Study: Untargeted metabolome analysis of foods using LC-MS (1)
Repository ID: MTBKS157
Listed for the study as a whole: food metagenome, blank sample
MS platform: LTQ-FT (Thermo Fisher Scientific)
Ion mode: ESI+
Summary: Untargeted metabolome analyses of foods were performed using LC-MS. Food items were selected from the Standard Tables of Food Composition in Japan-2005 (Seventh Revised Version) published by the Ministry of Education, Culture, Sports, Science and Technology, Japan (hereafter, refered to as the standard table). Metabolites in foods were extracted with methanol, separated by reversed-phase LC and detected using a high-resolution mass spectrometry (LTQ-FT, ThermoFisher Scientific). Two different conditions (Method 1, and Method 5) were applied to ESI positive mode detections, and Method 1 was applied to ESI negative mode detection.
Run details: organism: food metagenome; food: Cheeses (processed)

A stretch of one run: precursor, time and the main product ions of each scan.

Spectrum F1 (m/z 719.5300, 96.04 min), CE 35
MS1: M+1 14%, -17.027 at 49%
MZ	466.343	575.321	576.614	577.580	578.540	587.357	591.816
Intensity	267	544	1593	10000	3579	359	305

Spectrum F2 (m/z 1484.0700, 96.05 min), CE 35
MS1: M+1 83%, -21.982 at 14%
MZ	599.555	600.434	601.594	602.609	626.020	740.531	741.417	742.414	743.341	767.724
Intensity	3137	1958	3320	3926	1393	10000	7788	5474	2549	1925

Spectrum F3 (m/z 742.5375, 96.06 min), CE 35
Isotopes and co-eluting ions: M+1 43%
MZ	601.474
Intensity	10000

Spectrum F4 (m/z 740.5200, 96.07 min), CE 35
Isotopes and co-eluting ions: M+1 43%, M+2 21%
MZ	599.530
Intensity	10000

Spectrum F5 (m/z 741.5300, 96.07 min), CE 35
MZ	599.563	600.515
Intensity	3262	10000

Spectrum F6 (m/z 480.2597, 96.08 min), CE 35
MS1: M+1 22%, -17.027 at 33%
MZ	463.227
Intensity	10000

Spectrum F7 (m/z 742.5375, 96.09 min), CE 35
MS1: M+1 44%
MZ	600.662	601.548
Intensity	1202	10000

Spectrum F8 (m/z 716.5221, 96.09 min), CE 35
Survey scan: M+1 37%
MZ	573.991	575.485
Intensity	206	10000

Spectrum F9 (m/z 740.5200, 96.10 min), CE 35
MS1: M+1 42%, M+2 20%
MZ	599.525
Intensity	10000

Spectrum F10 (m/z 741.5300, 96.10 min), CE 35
MZ	317.118	462.524	599.457	600.629	642.605	682.353	697.578	723.404
Intensity	220	227	1825	10000	294	247	214	219

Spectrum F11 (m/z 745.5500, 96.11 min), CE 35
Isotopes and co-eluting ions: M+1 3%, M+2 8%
MZ	602.595	603.573	604.616	728.310
Intensity	2134	3018	10000	316

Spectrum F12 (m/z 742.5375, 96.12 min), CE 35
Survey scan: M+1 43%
MZ	601.502
Intensity	10000

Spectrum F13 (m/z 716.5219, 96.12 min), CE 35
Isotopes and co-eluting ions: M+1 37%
MZ	575.439
Intensity	10000

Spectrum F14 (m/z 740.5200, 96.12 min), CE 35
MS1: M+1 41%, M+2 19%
MZ	599.511
Intensity	10000

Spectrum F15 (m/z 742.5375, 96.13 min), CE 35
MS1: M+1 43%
MZ	601.804	602.727	603.593
Intensity	1841	5688	10000

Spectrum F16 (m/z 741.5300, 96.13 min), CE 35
MZ	599.571	600.501
Intensity	1527	10000

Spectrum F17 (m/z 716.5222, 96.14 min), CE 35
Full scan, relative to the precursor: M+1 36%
MZ	575.011	575.667
Intensity	2107	10000

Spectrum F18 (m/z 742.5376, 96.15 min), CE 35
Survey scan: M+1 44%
MZ	601.691	602.787	603.570
Intensity	1360	3154	10000

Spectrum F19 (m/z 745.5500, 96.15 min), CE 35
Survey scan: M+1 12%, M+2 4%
MZ	602.478	603.739	604.653
Intensity	3242	3726	10000

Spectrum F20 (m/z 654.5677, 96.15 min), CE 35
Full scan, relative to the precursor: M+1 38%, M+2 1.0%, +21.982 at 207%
MZ	354.729	355.349	356.425	383.434	384.292	409.492	410.442	549.463	550.596	638.660
Intensity	722	5527	4541	809	970	2072	2228	1676	10000	1481

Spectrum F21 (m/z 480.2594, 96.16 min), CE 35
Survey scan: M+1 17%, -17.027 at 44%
MZ	463.237
Intensity	10000

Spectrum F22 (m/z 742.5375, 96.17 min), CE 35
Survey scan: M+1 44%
MZ	601.544	602.527
Intensity	6123	10000

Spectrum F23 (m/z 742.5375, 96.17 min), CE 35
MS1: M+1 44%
MZ	601.571	602.751	603.570
Intensity	1032	2406	10000

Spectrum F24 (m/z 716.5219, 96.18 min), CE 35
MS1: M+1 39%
MZ	575.742	576.581	577.557
Intensity	1853	10000	1904

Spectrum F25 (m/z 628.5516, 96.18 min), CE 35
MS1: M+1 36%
MZ	327.291	355.271	383.419	411.431	523.485	611.081
Intensity	718	7954	4600	682	10000	349

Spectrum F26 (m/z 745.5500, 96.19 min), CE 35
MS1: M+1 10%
MZ	601.733	602.573	603.648	604.542
Intensity	770	1874	1948	10000

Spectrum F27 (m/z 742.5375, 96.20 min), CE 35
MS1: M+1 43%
MZ	601.584	602.632
Intensity	10000	3894

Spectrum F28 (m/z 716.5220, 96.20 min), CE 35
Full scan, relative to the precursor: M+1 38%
MZ	575.789	576.567	577.549
Intensity	1460	10000	1504

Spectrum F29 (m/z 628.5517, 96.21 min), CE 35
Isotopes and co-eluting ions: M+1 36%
MZ	327.287	355.372	383.424	411.297	523.513	611.174
Intensity	627	8491	5171	311	10000	594

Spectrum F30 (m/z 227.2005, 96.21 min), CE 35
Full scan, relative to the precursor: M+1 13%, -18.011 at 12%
MZ	128.934	143.034	156.877	171.037	191.208	209.106
Intensity	214	649	460	438	2417	10000

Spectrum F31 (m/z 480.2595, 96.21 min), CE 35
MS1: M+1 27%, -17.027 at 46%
MZ	463.271
Intensity	10000

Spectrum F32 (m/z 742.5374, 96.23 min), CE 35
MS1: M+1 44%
MZ	601.516	602.566
Intensity	9761	10000

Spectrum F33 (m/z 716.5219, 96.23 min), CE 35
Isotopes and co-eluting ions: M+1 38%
MZ	575.553	576.640
Intensity	10000	1427

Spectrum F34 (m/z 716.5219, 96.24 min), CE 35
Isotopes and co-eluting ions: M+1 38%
MZ	576.462	577.515
Intensity	10000	1497

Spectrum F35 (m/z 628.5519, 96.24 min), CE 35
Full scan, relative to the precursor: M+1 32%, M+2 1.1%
MZ	327.367	355.387	383.440	523.508	611.149
Intensity	676	8931	5059	10000	440

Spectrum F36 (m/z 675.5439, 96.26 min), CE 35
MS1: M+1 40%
MZ	233.138	389.311	510.610	535.436	573.507	598.393	616.473	639.712	657.501	658.485
Intensity	216	224	212	2123	252	955	244	576	10000	4724

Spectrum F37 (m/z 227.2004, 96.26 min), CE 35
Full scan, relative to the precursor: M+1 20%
MZ	129.086	143.009	157.006	171.158	191.195	209.103
Intensity	283	594	395	457	2294	10000

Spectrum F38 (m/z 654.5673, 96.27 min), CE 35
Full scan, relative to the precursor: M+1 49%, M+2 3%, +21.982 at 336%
MZ	355.295	381.410	383.380	409.426	521.365	549.595	636.640	637.596
Intensity	9043	1897	1316	4470	371	10000	220	1942

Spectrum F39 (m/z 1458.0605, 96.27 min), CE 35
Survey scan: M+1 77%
MZ	573.562	599.518	600.554	714.392	716.459	717.532	740.339	741.446	742.343	743.259
Intensity	4883	8682	6396	5693	7861	5298	8711	10000	4907	7383

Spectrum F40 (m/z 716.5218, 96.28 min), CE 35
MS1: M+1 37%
MZ	575.518	576.495
Intensity	10000	1753

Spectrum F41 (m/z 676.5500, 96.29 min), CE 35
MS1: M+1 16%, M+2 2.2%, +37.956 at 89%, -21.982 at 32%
MZ	598.476	657.473	658.357
Intensity	638	10000	371

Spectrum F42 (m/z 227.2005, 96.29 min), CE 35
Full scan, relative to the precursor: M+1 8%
MZ	128.946	143.009	157.076	171.018	191.182	209.078
Intensity	237	534	453	420	2341	10000

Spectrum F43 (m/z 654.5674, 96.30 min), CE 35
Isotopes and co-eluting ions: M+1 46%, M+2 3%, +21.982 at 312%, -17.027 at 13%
MZ	355.302	381.373	383.405	409.420	521.413	549.540	636.339	637.404
Intensity	9912	1735	1433	4912	399	10000	248	2283

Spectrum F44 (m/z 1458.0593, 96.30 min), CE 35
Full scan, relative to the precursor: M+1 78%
MZ	576.510	599.510	600.446	602.721	714.479	716.392	717.456	740.310	741.430	743.376
Intensity	4658	4521	4485	3220	6558	6274	3577	9819	10000	4834

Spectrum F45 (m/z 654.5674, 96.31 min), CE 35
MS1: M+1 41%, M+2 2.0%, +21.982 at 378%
MZ	355.323	381.377	383.400	409.448	437.482	521.665	549.584	636.737	637.490
Intensity	9980	1190	1339	4338	275	363	10000	895	1075

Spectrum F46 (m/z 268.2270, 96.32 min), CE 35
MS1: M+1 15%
MZ	212.081	222.000	239.289
Intensity	10000	2876	7222

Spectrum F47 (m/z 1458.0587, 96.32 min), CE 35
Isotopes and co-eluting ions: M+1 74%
MZ	574.645	600.545	601.553	602.533	716.428	717.384	740.409	741.354	742.400	743.578
Intensity	2068	3140	3826	3564	2280	3804	10000	5894	3677	6099

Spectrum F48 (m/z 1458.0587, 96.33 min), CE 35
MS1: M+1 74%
MZ	575.416	601.774	716.417	742.350	782.118	1281.261
Intensity	3250	2057	10000	6138	3079	1159

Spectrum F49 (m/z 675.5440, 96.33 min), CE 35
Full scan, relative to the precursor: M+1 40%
MZ	303.247	313.118	449.361	536.462	588.366	600.544	610.318	632.306	633.930	659.655
Intensity	1113	1270	1423	10000	960	2290	1555	2125	1199	7222

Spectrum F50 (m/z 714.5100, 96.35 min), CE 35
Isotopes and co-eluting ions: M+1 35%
MZ	573.593
Intensity	10000

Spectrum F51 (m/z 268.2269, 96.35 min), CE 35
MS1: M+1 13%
MZ	135.984	232.797	240.251	250.156
Intensity	6055	1326	7798	10000

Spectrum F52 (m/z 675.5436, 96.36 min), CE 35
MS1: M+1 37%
MZ	197.060	314.322	536.449	550.424	600.382	604.359	642.605	658.445	659.613	660.488
Intensity	482	767	10000	893	721	466	530	5635	5298	1241

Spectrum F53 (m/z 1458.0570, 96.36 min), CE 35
MZ	575.524	601.499	602.477	715.836	716.504	740.488	742.351
Intensity	3389	6201	286	1805	5112	329	10000

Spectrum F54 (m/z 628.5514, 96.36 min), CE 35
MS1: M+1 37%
MZ	327.330	328.369	355.322	356.298	383.363	384.438	411.398	523.503	524.620	611.531
Intensity	512	217	9683	2944	6001	2012	360	10000	5400	219

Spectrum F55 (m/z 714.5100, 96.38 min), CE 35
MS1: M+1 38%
MZ	573.452
Intensity	10000

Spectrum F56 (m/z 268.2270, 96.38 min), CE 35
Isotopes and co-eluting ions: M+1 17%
MZ	135.967	178.200	182.111	186.016	212.190	222.179	226.927	240.191	251.292
Intensity	2764	1945	2203	6729	7617	2291	7754	9297	10000

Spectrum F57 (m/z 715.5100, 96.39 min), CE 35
MZ	573.514	574.587
Intensity	10000	4365

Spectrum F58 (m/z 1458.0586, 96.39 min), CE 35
MZ	575.509	601.605	716.172	718.834	740.676	741.908	742.524	743.505	744.393	1440.975
Intensity	4373	7085	6289	285	751	3179	10000	643	206	326

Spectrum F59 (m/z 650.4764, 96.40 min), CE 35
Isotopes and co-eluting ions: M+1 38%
MZ	184.046	279.247	378.314	416.333	464.730	509.439	516.880	536.704	632.352	633.038
Intensity	10000	435	528	558	391	5337	380	691	436	334

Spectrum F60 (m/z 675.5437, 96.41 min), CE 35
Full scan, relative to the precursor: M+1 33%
MZ	416.960	492.557	506.703	534.773	587.050	598.424	657.439	658.109
Intensity	515	225	480	206	285	424	10000	403

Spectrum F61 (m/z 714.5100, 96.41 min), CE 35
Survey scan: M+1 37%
MZ	573.584
Intensity	10000

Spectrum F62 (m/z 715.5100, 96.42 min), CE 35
MZ	573.523	574.539
Intensity	10000	3840

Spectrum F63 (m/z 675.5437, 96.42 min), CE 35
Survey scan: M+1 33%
MZ	243.240	341.172	500.259	535.942	536.621	546.555	562.416	603.499	617.252	659.066
Intensity	1271	828	973	1704	10000	819	922	1251	850	8135

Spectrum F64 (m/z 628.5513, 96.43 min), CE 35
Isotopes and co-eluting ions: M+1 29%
MZ	355.298	356.388	383.355	384.314	411.428	412.377	523.563	524.515	612.089
Intensity	9766	4233	6104	3367	255	310	10000	7070	568

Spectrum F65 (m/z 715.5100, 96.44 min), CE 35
MZ	573.511	574.587
Intensity	10000	4607

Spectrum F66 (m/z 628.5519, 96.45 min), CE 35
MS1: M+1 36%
MZ	326.924	327.658	355.233	356.286	383.375	384.327	468.515	523.493	524.520	612.383
Intensity	1273	1763	9150	7734	7163	5049	442	3713	10000	512

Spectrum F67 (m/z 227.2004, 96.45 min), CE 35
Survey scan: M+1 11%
MZ	129.065	129.993	143.967	157.867	171.222	172.111	186.125	192.132	210.097
Intensity	203	224	212	217	202	232	290	2103	10000

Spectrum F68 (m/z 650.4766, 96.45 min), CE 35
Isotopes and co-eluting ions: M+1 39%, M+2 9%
MZ	183.955	352.298	422.388	425.173	478.354	509.527	603.842	632.374	633.455	638.314
Intensity	10000	821	437	332	321	8745	336	5278	1368	275

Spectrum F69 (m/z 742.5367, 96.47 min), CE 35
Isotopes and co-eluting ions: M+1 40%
MZ	601.485
Intensity	10000

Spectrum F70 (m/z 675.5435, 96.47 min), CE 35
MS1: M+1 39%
MZ	588.759	598.040	657.512
Intensity	503	300	10000

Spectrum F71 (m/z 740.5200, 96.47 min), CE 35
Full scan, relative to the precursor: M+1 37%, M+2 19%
MZ	599.487
Intensity	10000

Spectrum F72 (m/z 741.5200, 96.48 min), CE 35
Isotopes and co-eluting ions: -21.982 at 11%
MZ	599.679	600.537
Intensity	4526	10000

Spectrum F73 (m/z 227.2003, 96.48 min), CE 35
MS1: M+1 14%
MZ	144.106	158.141	172.085	192.187	210.085
Intensity	527	304	200	1591	10000

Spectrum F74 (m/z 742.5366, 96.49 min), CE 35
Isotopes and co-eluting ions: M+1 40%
MZ	601.483
Intensity	10000

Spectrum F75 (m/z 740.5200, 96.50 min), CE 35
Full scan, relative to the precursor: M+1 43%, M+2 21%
MZ	599.525
Intensity	10000

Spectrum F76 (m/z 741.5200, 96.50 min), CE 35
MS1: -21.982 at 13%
MZ	599.676	600.561
Intensity	2394	10000

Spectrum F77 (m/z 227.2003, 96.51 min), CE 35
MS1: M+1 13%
MZ	144.029	157.956	171.018	172.055	192.170	210.177
Intensity	242	398	208	395	2466	10000

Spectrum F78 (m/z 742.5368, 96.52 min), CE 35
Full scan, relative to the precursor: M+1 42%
MZ	600.644	601.564
Intensity	1030	10000

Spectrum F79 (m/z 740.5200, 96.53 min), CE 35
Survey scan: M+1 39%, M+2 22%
MZ	599.491
Intensity	10000

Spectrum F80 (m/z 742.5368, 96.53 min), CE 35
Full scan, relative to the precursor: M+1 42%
MZ	601.573	602.746	603.635
Intensity	1015	2137	10000

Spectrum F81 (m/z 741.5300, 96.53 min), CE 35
MZ	392.399	445.662	463.379	512.616	599.455	600.499	601.433	642.135	697.569
Intensity	302	475	352	298	4092	10000	665	595	258

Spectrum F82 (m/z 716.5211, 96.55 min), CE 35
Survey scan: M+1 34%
MZ	575.432
Intensity	10000

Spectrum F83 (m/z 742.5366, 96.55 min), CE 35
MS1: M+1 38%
MZ	601.562	602.760	603.621
Intensity	927	2150	10000

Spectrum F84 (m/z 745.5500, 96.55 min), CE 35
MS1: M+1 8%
MZ	337.317	564.229	601.613	602.540	603.748	604.605	727.789
Intensity	246	256	1197	2313	4277	10000	266

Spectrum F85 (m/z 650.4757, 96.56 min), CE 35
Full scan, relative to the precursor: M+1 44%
MZ	184.098	184.933	386.295	426.283	450.514	468.808	509.512	566.424	601.374	632.113
Intensity	10000	773	952	792	1024	701	7920	616	1129	1763

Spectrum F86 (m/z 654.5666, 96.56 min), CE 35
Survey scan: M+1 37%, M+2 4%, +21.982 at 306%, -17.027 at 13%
MZ	355.297	356.363	382.376	383.377	409.334	410.463	549.489	550.512	637.621	638.591
Intensity	8486	5649	1032	1405	2646	4207	2496	10000	1416	1420

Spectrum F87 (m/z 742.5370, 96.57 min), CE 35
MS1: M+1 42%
MZ	601.561	602.517
Intensity	10000	2893

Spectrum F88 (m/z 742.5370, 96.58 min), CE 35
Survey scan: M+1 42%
MZ	601.630	602.736	603.561
Intensity	1005	2356	10000

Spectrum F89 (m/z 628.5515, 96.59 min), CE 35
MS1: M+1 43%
MZ	327.342	355.399	383.362	411.481	523.491	611.203
Intensity	511	7866	5410	417	10000	205

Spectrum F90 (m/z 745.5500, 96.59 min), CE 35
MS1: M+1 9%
MZ	482.291	601.948	602.609	603.663	604.671	727.787
Intensity	279	638	2469	2502	10000	204

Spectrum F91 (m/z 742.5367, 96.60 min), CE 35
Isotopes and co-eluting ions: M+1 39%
MZ	601.547	602.538
Intensity	5342	10000

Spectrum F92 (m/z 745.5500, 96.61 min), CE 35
MZ	307.228	527.578	545.542	601.551	602.554	603.582	604.591	615.474	686.781	727.650
Intensity	284	377	285	312	2559	2345	10000	556	340	257

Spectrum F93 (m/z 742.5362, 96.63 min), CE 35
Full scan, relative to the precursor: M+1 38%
MZ	601.518	602.596
Intensity	6113	10000

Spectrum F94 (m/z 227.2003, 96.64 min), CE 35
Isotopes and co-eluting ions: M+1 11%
MZ	129.087	143.048	157.038	171.090	191.189	209.099
Intensity	202	547	463	455	2544	10000

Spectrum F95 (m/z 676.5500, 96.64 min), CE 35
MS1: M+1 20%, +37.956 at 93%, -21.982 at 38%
MZ	535.564	598.367	657.455	658.498
Intensity	1722	264	10000	3401

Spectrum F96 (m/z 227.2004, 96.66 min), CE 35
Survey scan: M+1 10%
MZ	128.968	142.966	157.070	171.109	191.108	209.112
Intensity	219	593	390	450	2539	10000

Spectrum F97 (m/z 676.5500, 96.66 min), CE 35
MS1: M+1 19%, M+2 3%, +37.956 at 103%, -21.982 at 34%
MZ	447.326	492.440	535.363	573.479	598.706	599.323	604.840	657.458	658.507	659.181
Intensity	388	358	3301	614	1102	939	381	10000	3035	809

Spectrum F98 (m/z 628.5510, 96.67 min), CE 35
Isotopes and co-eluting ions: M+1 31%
MZ	327.303	355.308	383.340	411.446	523.513	611.231
Intensity	748	8813	5142	322	10000	611

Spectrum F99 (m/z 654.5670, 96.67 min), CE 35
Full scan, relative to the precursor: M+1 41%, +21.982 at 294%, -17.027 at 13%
MZ	355.316	381.427	383.412	409.420	521.392	549.461	597.597	636.715	637.445
Intensity	10000	1332	1564	4917	515	9365	241	924	1674

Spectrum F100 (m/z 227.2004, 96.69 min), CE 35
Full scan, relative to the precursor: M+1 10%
MZ	129.024	143.002	156.952	171.095	184.992	191.113	209.111
Intensity	227	416	590	608	225	2532	10000

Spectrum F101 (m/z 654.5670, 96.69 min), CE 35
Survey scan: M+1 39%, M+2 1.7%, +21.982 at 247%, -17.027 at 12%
MZ	355.270	381.406	383.434	409.344	521.396	549.543	637.541
Intensity	9429	1486	1406	4399	385	10000	2224

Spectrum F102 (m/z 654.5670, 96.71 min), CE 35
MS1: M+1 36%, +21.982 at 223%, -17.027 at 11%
MZ	355.347	381.314	383.412	409.450	437.395	521.546	549.599	619.605	636.809	637.614
Intensity	8950	1268	2128	5005	516	378	10000	258	658	1245

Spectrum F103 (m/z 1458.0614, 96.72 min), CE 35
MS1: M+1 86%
MZ	576.761	601.723	714.431	716.455	717.483	740.555	741.489	742.248	743.391	1163.894
Intensity	4270	1152	4131	10000	1288	3225	7280	4744	2607	2201

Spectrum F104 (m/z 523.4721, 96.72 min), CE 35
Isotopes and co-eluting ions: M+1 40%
MZ	192.886	211.090	239.198	267.297	313.109	337.716	408.405	487.176	494.464	505.238
Intensity	1152	9805	10000	1025	991	1123	1676	975	1200	2056

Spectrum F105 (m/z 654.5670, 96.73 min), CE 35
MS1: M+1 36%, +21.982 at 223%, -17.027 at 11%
MZ	355.382	381.417	383.452	384.376	409.439	410.481	549.608	550.597	637.411	638.438
Intensity	6572	1837	992	737	2239	3076	2749	10000	914	2031

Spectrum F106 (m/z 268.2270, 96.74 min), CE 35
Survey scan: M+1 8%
MZ	109.042	109.963	137.088	236.279	250.191
Intensity	4109	3547	1191	10000	5894

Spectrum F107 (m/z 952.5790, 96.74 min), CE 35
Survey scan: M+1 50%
MZ	327.115	329.257	371.146	477.301	567.424	741.259	831.259	891.267	934.794	935.458
Intensity	662	2051	543	2197	891	1198	5786	803	1566	10000

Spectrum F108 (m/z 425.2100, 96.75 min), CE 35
MZ	281.182	365.309	369.165
Intensity	613	10000	386

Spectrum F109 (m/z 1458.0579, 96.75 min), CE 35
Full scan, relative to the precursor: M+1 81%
MZ	438.001	573.715	599.551	600.480	601.538	716.548	717.219	740.640	743.603	1020.187
Intensity	3132	3018	3650	3010	2576	2261	10000	3928	5596	2561

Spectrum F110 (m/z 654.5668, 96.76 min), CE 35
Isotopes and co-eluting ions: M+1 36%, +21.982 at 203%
MZ	355.352	356.378	381.308	382.182	383.272	384.297	410.434	549.411	550.553	638.404
Intensity	6929	4775	1068	688	1439	848	4299	953	10000	1597

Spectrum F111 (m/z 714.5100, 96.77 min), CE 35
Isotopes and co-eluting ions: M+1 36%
MZ	573.502
Intensity	10000

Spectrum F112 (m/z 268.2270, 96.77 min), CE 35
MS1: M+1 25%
MZ	158.065	178.853	183.004	211.772	222.121	226.024	227.070	236.175	242.981	260.177
Intensity	1218	3213	1777	3044	4448	10000	3452	9482	1755	6123

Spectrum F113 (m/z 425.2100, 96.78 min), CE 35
MZ	281.196	365.241	369.227
Intensity	518	10000	452

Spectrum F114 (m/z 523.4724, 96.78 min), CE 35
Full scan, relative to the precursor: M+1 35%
MZ	239.189	297.345	330.983	402.961	464.515	465.197	493.604	505.438
Intensity	8408	8486	3538	1809	7378	5308	1810	10000

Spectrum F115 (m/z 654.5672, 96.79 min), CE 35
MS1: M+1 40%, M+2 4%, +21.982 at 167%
MZ	355.276	356.371	381.426	384.426	409.357	410.379	549.705	550.521	637.979	638.672
Intensity	6895	6782	1295	2257	2549	3057	4050	10000	1082	1390

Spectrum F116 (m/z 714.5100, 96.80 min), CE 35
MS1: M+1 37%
MZ	573.494
Intensity	10000

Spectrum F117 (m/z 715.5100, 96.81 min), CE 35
MZ	573.504	574.581
Intensity	10000	4250

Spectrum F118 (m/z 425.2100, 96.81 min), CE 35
MZ	281.184	365.252	369.197
Intensity	598	10000	269
